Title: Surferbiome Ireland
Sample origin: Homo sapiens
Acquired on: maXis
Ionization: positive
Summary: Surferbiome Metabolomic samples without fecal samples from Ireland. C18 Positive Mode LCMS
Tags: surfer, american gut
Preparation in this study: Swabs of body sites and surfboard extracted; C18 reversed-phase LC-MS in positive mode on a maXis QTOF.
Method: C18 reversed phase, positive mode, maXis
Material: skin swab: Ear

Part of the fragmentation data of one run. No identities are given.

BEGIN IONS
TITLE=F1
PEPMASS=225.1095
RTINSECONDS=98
225.107 100
223.135 30
209.160 28
207.137 26
191.065 26
179.116 38
178.157 36
178.096 31
175.077 31
166.125 29
165.097 28
155.069 33
151.106 26
149.094 46
147.086 30
137.056 33
121.060 26
119.082 30
99.047 29
95.048 27
91.052 38
82.026 29
END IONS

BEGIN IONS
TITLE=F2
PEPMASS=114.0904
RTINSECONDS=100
114.090 100
103.027 17
97.084 6
97.063 29
END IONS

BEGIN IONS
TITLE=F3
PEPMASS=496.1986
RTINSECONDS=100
479.168 6
339.118 10
338.106 29
337.104 100
335.348 6
317.121 6
299.108 7
295.154 6
285.156 6
281.130 6
281.107 11
262.117 6
251.089 6
227.089 8
209.081 10
194.061 6
189.089 6
185.079 13
167.069 5
164.079 6
150.074 5
97.026 13
END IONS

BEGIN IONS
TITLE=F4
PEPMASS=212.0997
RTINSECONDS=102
196.146 9
192.139 6
191.076 6
181.074 6
175.122 6
173.120 6
167.103 6
167.069 6
155.066 5
152.109 6
151.078 7
150.061 17
149.059 100
140.044 7
138.094 6
133.101 9
123.047 7
105.051 7
105.034 44
100.072 6
99.043 7
97.106 5
END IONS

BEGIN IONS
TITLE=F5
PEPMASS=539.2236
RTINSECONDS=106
383.096 14
379.163 7
369.116 9
365.136 23
340.106 12
339.119 11
338.108 29
337.176 8
337.106 100
320.120 7
292.065 10
255.148 6
249.075 7
228.193 7
226.111 9
225.109 21
223.117 7
179.071 8
174.042 7
150.064 6
149.057 7
120.082 7
END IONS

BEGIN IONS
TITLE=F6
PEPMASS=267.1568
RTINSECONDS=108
267.157 100
248.157 68
232.126 51
220.090 63
209.113 51
206.120 58
175.137 62
172.851 51
157.990 56
155.063 55
148.110 51
145.099 51
144.961 72
138.066 53
133.100 61
115.077 73
113.964 52
113.060 56
110.035 55
109.030 52
98.068 73
95.085 51
END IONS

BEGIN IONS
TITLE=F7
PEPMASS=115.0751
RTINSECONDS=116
115.075 100
97.064 56
END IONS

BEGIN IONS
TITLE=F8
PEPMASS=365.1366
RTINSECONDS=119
365.135 100
363.164 11
348.162 10
346.160 12
321.128 11
314.307 11
313.089 10
276.102 10
271.062 14
268.079 11
233.118 11
222.083 11
211.075 10
209.075 12
202.141 11
188.127 14
173.118 14
167.068 11
166.148 10
135.018 11
120.081 10
88.039 12
END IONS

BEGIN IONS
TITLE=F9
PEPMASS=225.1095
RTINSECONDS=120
225.110 100
223.100 9
215.078 9
209.179 8
209.148 11
208.137 11
208.074 8
207.110 17
190.121 8
181.082 7
179.116 7
165.100 8
164.054 8
163.117 9
162.097 7
161.065 9
160.985 7
150.086 7
149.100 9
148.112 8
143.109 8
99.043 12
END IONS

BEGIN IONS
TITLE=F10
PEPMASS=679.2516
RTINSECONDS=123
659.287 4
492.165 4
479.215 4
448.127 4
440.188 4
367.151 6
366.136 21
365.136 100
350.183 6
338.110 6
337.105 45
269.937 3
255.924 3
242.993 4
226.078 5
210.080 4
209.070 4
198.114 4
190.138 4
172.115 4
169.085 4
81.073 4
END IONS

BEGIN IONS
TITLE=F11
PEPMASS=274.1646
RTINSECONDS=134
274.167 100
272.188 36
265.080 26
259.152 53
258.135 26
256.153 25
241.142 45
241.112 27
237.162 25
221.141 32
216.063 28
197.078 26
191.175 26
175.079 31
174.076 41
169.087 36
168.076 25
168.055 34
149.060 26
131.031 36
128.069 26
95.046 27
END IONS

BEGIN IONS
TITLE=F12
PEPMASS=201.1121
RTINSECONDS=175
201.110 100
183.138 34
183.102 33
174.129 20
173.118 21
167.122 25
165.084 23
156.081 28
155.104 35
154.119 22
153.119 19
147.115 19
143.095 21
141.124 20
141.088 20
137.091 31
127.035 22
125.064 25
121.101 22
117.049 18
115.976 20
109.101 19
END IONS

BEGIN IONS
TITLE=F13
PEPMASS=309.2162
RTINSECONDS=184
309.219 48
307.152 35
290.173 15
284.086 12
262.088 12
248.165 57
222.180 16
211.101 12
208.180 12
193.164 12
193.132 12
183.075 12
169.082 13
161.149 12
151.108 18
147.113 14
140.130 12
139.123 100
138.096 13
127.111 14
127.075 18
99.043 15
END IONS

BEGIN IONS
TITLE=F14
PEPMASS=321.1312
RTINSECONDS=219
321.132 100
319.142 7
305.143 8
304.153 7
265.100 7
242.098 7
237.156 7
231.170 6
227.078 6
213.171 7
211.130 9
201.240 7
193.121 7
165.128 7
160.051 7
151.042 7
150.128 7
147.116 7
141.093 7
137.063 8
123.043 10
88.078 7
END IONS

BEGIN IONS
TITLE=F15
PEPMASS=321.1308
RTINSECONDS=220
321.128 100
319.111 15
306.216 15
286.177 14
285.166 23
278.170 16
245.145 14
215.050 16
205.076 18
201.130 17
191.153 16
173.086 16
166.174 15
165.089 15
161.131 14
160.149 15
153.091 15
152.075 16
147.116 14
100.116 14
95.048 16
85.029 14
END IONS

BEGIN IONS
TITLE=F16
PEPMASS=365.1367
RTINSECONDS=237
365.139 100
363.213 13
363.180 13
347.191 9
341.691 11
329.214 11
329.175 11
307.189 12
285.170 10
267.169 15
254.187 9
234.157 9
231.170 10
223.132 14
221.156 9
210.054 10
207.104 9
189.116 9
181.838 10
159.115 11
129.095 11
121.101 16
END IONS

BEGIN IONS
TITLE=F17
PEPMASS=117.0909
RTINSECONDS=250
117.093 100
89.059 54
83.050 90
END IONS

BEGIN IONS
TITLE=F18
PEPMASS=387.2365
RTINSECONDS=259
387.233 97
385.265 44
385.226 43
370.242 47
367.244 37
353.203 47
351.210 34
266.188 33
249.094 33
235.094 37
234.083 50
233.074 100
209.110 38
181.089 33
171.101 37
167.108 64
157.085 33
148.086 34
135.078 33
126.101 35
121.101 43
109.101 46
END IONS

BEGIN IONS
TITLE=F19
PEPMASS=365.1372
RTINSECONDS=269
365.138 100
363.209 19
363.191 14
348.771 9
346.229 13
329.276 9
311.109 9
307.253 9
301.124 9
277.180 10
229.032 9
221.156 11
221.118 9
210.155 9
196.094 10
194.158 9
194.128 9
185.124 10
175.122 9
165.164 10
125.102 10
83.048 10
END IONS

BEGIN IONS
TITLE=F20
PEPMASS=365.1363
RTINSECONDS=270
365.135 100
363.308 12
363.218 17
363.181 19
348.192 9
347.185 9
314.110 9
293.235 9
282.220 9
250.137 9
243.095 9
236.166 9
235.131 9
232.108 11
223.135 12
181.088 10
180.143 11
168.120 12
167.067 9
152.034 10
133.102 9
85.066 15
END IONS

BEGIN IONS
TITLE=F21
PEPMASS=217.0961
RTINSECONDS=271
217.097 100
207.054 20
206.080 20
201.190 14
200.995 8
198.157 14
195.043 20
185.104 19
183.137 13
183.100 15
181.098 15
180.153 19
171.110 16
165.097 10
158.190 15
157.085 17
152.151 12
123.127 11
106.039 18
105.036 17
105.014 6
99.041 15
END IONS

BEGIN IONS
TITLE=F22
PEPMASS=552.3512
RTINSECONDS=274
552.356 100
550.310 17
549.305 20
537.296 12
535.335 18
520.322 11
383.259 14
337.102 11
335.276 12
335.181 20
335.149 11
317.174 11
292.230 10
290.213 62
245.141 10
227.159 14
221.118 14
219.103 12
213.130 11
211.133 12
184.072 29
144.072 11
END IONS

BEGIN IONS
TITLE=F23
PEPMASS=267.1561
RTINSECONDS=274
267.160 100
251.200 25
251.162 18
249.152 44
249.111 16
237.138 19
233.156 17
231.143 16
217.110 19
213.122 17
209.112 17
195.106 22
191.110 16
189.131 17
185.101 17
161.094 19
158.065 17
153.121 19
129.066 17
119.091 21
109.032 17
100.876 18
END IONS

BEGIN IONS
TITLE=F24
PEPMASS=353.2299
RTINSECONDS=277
353.231 100
351.212 62
351.113 15
337.199 26
336.263 15
325.201 22
317.225 17
309.165 15
268.154 15
267.159 26
262.156 16
244.069 16
237.110 15
227.126 15
224.202 16
207.137 15
204.108 17
193.162 18
173.157 16
167.067 16
153.121 15
149.094 16
END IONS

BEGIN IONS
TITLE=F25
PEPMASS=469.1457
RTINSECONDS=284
469.147 100
467.303 9
467.264 24
467.227 7
453.325 9
453.248 9
437.271 7
436.003 7
435.276 11
311.192 8
295.178 7
275.171 7
267.157 12
263.103 7
261.109 44
249.146 8
242.174 7
233.079 26
207.134 7
201.088 10
175.116 7
129.051 7
END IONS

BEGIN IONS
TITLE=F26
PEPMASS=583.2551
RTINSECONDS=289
581.354 13
581.336 11
581.318 12
581.266 8
580.399 6
580.355 8
580.302 6
451.221 7
437.218 6
395.167 7
393.222 6
339.177 6
339.111 6
338.110 26
337.207 8
337.105 100
335.186 6
269.138 16
267.156 11
261.178 9
167.070 8
95.048 8
END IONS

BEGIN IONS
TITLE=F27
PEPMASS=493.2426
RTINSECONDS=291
493.241 100
491.302 9
490.300 5
478.321 5
477.319 6
475.356 5
463.752 5
459.272 7
455.264 7
425.250 5
397.283 5
377.262 5
305.140 6
289.196 5
249.112 9
227.135 5
222.163 5
213.128 7
178.094 4
174.100 5
135.081 7
125.097 10
END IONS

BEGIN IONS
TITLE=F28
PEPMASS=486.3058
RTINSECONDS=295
486.306 100
483.268 5
483.214 6
469.300 6
468.309 12
451.259 6
433.261 6
350.231 5
316.213 19
302.190 9
298.200 6
295.233 5
261.107 6
245.137 9
233.074 6
227.127 6
225.171 10
224.168 55
206.159 5
189.110 6
132.101 7
127.071 6
END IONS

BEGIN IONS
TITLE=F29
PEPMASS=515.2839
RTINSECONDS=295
513.768 13
513.318 17
499.295 13
495.326 14
480.280 13
462.325 13
307.190 13
293.173 16
281.176 12
270.140 42
269.135 100
245.154 12
185.117 12
184.075 22
183.101 21
153.092 17
131.084 17
109.066 14
104.107 12
101.095 13
97.100 13
94.068 12
END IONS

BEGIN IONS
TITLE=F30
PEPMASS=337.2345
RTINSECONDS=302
337.235 100
335.213 39
321.171 22
303.200 22
303.159 19
300.192 35
259.130 20
247.057 19
221.153 20
189.110 21
177.106 19
171.102 22
171.019 19
158.088 22
152.068 20
135.118 41
131.009 19
116.056 21
113.092 19
105.030 21
101.059 19
87.042 23
END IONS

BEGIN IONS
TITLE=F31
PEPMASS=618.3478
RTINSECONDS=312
618.348 21
616.369 20
616.339 14
602.320 18
601.363 18
601.327 29
584.316 27
583.312 87
565.301 20
415.270 13
415.232 31
414.225 27
413.213 100
397.220 22
395.204 25
307.148 14
233.114 15
227.128 63
189.109 24
171.102 33
125.095 17
123.078 18
END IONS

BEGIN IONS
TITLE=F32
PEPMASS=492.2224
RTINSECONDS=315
490.341 15
490.280 14
489.347 17
489.281 26
489.230 17
476.304 31
475.190 15
457.265 13
370.137 21
346.158 14
281.134 18
237.075 30
223.174 13
221.121 14
165.094 17
163.075 100
151.077 13
149.063 17
149.022 51
127.077 15
105.033 27
89.059 30
END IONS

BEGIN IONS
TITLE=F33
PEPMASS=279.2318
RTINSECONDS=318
279.234 100
270.185 23
241.125 24
228.113 19
210.103 22
209.153 36
203.103 21
191.088 25
181.121 21
181.089 21
173.091 20
167.064 24
165.130 19
157.087 26
153.087 23
146.107 20
123.116 23
113.095 26
105.036 23
99.079 19
97.104 20
93.067 19
END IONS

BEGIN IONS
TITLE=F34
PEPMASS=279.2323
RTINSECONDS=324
279.229 100
277.216 23
271.006 20
263.212 21
262.191 22
260.164 20
237.122 21
233.136 29
218.108 26
179.082 20
176.218 22
173.136 22
163.144 21
140.105 20
136.930 20
135.101 22
121.101 20
117.066 19
109.101 24
105.065 22
99.079 39
81.069 20
END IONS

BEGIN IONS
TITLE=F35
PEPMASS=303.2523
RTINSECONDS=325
301.155 42
286.242 100
285.241 71
259.126 48
249.191 54
245.164 51
211.204 78
204.090 42
184.072 46
175.080 42
161.094 43
147.119 41
141.166 43
133.101 46
123.124 50
122.102 47
113.096 56
107.086 44
97.104 47
97.061 47
95.084 91
81.071 54
END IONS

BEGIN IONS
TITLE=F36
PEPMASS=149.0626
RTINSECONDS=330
149.062 100
106.037 4
105.034 41
END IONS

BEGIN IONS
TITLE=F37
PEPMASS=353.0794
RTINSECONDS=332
353.080 100
351.216 76
334.237 26
330.774 27
311.119 25
297.207 30
264.236 27
253.073 25
236.141 28
233.228 46
211.095 29
207.174 25
199.094 25
192.139 27
167.106 31
161.094 25
157.958 28
137.066 27
133.101 25
131.086 48
105.065 30
97.065 29
END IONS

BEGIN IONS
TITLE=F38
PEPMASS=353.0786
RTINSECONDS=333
351.212 100
334.268 47
317.118 56
306.201 38
305.209 43
282.247 39
267.058 40
261.222 54
249.145 39
235.125 44
233.230 48
186.078 51
183.134 38
179.103 78
168.037 45
161.096 44
145.127 42
101.057 40
99.083 40
95.085 47
93.072 46
85.065 51
END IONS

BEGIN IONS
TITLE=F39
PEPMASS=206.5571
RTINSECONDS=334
204.059 24
200.981 19
197.038 26
197.005 41
196.121 30
195.048 20
186.038 33
180.001 18
178.999 29
173.115 28
165.128 30
164.120 25
160.993 24
150.132 25
150.059 28
141.048 18
132.069 25
124.099 26
123.078 40
106.035 26
105.033 100
83.088 25
END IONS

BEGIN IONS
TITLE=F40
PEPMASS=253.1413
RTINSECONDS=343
253.142 100
236.212 5
235.209 6
235.189 5
210.152 6
210.097 5
199.148 5
196.119 5
193.198 5
190.950 7
176.118 8
169.163 5
165.095 5
156.147 5
149.133 6
139.147 6
137.094 5
135.115 6
125.129 5
121.014 7
111.120 5
85.104 5
END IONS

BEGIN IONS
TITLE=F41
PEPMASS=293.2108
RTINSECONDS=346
293.214 100
277.177 24
249.179 16
247.122 13
223.994 15
195.145 23
193.158 14
191.192 16
179.111 19
178.133 22
177.132 13
171.102 14
167.144 13
167.116 16
166.089 19
164.141 14
163.106 14
163.075 14
151.110 15
151.079 17
149.089 13
107.051 15
END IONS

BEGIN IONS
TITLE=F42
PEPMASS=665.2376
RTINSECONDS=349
663.426 9
635.186 5
479.289 6
439.246 6
415.213 5
369.186 7
354.092 5
353.227 5
353.078 20
352.212 5
352.125 16
351.217 5
351.119 100
339.193 5
339.117 10
338.112 16
337.105 68
325.098 5
291.098 5
171.124 6
133.106 5
123.047 6
END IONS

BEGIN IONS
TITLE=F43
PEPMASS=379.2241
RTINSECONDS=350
379.225 63
377.221 29
356.302 20
343.239 23
334.181 19
323.204 18
249.089 49
247.160 20
236.129 33
232.184 21
221.162 22
203.182 21
193.029 31
192.103 19
177.026 22
176.017 30
175.014 100
167.054 18
133.088 27
127.113 19
123.080 18
121.063 20
END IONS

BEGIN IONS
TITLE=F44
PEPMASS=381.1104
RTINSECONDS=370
381.109 100
379.245 13
379.160 12
365.276 12
363.301 22
348.262 12
347.252 14
345.246 17
321.274 13
310.131 14
283.223 12
239.126 17
233.109 12
225.222 11
221.115 13
200.049 13
177.090 13
163.088 12
163.070 11
153.129 14
133.103 11
99.045 13
END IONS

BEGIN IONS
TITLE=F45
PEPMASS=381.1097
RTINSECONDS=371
381.114 100
379.215 16
363.319 12
345.287 12
345.216 11
311.287 11
277.216 14
263.219 14
243.055 14
239.728 13
221.082 12
195.112 13
186.133 12
185.030 13
181.163 13
175.148 14
169.108 12
157.105 12
151.101 13
138.040 13
133.103 12
108.077 13
END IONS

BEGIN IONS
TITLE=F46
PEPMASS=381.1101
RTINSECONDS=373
381.109 100
365.262 11
362.286 10
343.261 11
341.687 11
341.301 10
340.196 13
329.182 11
322.240 14
321.302 12
281.166 10
239.196 10
239.129 10
231.173 11
199.173 10
195.121 10
192.125 11
181.160 12
173.063 11
159.114 12
154.126 11
127.044 11
END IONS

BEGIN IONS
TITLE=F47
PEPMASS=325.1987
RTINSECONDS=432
325.197 100
319.090 14
309.272 10
309.215 10
307.263 17
291.122 10
282.144 15
261.224 12
242.145 11
217.195 13
208.909 11
193.113 10
184.007 10
161.127 11
137.133 12
131.088 11
123.120 15
121.099 13
103.033 13
97.098 12
95.084 15
85.031 11
END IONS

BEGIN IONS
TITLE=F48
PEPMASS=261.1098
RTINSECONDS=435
261.110 100
256.127 8
245.126 8
242.157 8
242.092 10
227.159 12
209.146 5
206.974 8
205.003 5
191.145 9
183.097 8
170.170 3
143.105 15
END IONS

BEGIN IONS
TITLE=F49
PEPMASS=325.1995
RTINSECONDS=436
325.200 100
323.254 11
308.023 8
307.260 13
307.232 10
296.793 8
285.274 7
263.277 8
245.222 7
243.216 7
237.101 7
221.195 8
198.097 7
189.162 9
175.145 8
169.168 8
167.147 8
165.174 11
107.086 10
101.061 11
97.098 8
93.074 8
END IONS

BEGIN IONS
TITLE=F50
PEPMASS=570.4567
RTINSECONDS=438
570.459 100
568.452 31
567.355 13
554.424 12
553.433 13
549.885 10
428.259 10
399.323 11
372.231 19
368.354 11
337.101 18
320.262 9
220.069 12
210.126 12
189.114 9
184.069 9
177.112 24
161.035 10
134.090 15
133.088 28
131.072 9
125.131 9
END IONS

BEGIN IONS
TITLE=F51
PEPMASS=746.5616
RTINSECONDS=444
746.563 100
744.999 18
744.472 25
744.311 25
729.530 33
711.528 20
449.301 26
435.312 26
387.304 21
378.773 25
371.236 28
337.114 45
325.058 19
234.117 20
207.114 28
169.098 21
149.097 28
147.120 21
135.076 18
133.085 55
125.095 21
89.055 19
END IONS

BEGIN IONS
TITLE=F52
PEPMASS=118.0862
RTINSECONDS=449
118.104 18
118.085 100
116.987 20
116.879 17
END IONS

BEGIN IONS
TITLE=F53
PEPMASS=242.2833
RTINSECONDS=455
242.282 100
224.056 19
208.145 16
203.083 19
184.136 14
173.110 12
146.913 2
143.112 19
135.078 26
END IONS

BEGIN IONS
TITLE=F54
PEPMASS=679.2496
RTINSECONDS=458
677.473 5
672.402 3
604.328 3
527.889 3
462.300 3
461.288 3
435.340 3
367.141 6
366.138 15
365.135 100
361.865 3
357.786 3
338.109 9
337.104 44
275.144 3
232.062 3
211.092 5
209.087 3
151.069 3
127.147 3
124.995 3
83.086 3
END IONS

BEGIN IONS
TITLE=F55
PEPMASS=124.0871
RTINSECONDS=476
124.087 100
124.037 19
123.997 3
123.091 14
123.044 4
END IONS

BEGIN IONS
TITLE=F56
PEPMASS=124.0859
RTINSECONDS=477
124.086 100
109.751 10
108.441 11
94.576 10
76.546 7
END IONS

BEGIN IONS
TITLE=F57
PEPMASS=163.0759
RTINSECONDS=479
163.077 100
154.089 30
146.942 33
106.037 24
105.033 22
END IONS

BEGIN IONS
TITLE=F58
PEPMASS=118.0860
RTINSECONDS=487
118.261 7
118.086 100
END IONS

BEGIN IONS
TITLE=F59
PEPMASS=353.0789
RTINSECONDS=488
353.080 32
351.215 100
335.279 32
331.304 29
317.317 29
283.156 29
266.152 30
254.146 29
233.193 25
226.949 37
216.127 29
213.130 43
199.120 32
181.085 28
167.149 35
167.108 34
145.121 23
135.965 39
131.084 32
111.063 25
99.116 49
99.079 26
END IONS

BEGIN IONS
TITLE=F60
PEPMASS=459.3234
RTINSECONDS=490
459.322 100
457.348 26
457.307 17
444.354 10
443.409 9
442.288 11
425.333 11
423.337 14
413.335 13
394.294 10
360.019 11
321.255 9
276.184 9
275.273 11
240.196 10
232.132 9
222.201 13
219.206 10
199.145 11
159.064 11
131.111 10
97.067 9
END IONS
